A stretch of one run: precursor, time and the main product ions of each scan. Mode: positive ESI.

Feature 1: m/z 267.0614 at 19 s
strong (>30%): 110.073 136.067 137.048
medium (5-30%): 81.045 119.049 122.073 123.046 137.070 139.055 156.078 165.057 169.037 182.082
weak (<5%): 72.047 95.063 116.071 138.057 152.058 153.073 164.083 166.052 183.084 261.020

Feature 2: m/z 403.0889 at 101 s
strong (>30%): 224.029
medium (5-30%): 105.034 225.035
weak (<5%): 162.055 240.022 304.016

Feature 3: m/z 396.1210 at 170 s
strong (>30%): 243.091 279.087 359.076 377.144 382.099
medium (5-30%): 167.107 265.075 356.125 374.091

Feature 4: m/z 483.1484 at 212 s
strong (>30%): 293.150 305.105 307.118 483.145
medium (5-30%): 169.061 203.071 233.119 269.086 294.153 308.124 309.170 315.127 481.137

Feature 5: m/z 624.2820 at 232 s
strong (>30%): 622.029
medium (5-30%): 477.992 526.315 540.005
weak (<5%): 393.972 455.990 475.996 527.319 541.012 558.017 587.243

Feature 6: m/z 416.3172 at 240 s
strong (>30%): 416.318
medium (5-30%): 414.301
weak (<5%): 175.150

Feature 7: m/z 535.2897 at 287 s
strong (>30%): 359.256 535.287
medium (5-30%): 199.024 217.033 357.202 360.264
weak (<5%): 257.227 324.293 361.260 377.276

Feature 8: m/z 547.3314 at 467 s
strong (>30%): 319.111 375.173 431.236
medium (5-30%): 263.051 320.113 376.179 432.241 487.300 509.278
weak (<5%): 377.180 488.304 510.290

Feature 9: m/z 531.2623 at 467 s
strong (>30%): 531.260
medium (5-30%): 375.177
weak (<5%): 319.109 320.112 376.179 431.234

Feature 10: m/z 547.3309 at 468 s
strong (>30%): 375.174
medium (5-30%): 263.047 319.112 376.175 431.237 432.242 487.297 509.281
weak (<5%): 320.115 377.180 488.298 510.283

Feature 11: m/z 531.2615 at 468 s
strong (>30%): 531.262
medium (5-30%): 375.174 376.177
weak (<5%): 263.047 319.110 431.242

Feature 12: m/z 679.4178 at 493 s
strong (>30%): 679.417
weak (<5%): 200.953 677.397

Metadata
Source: Homo sapiens
MS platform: maXis
Treatment: before probiotic supplement
Material: urine
Clinical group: pregnant
Method: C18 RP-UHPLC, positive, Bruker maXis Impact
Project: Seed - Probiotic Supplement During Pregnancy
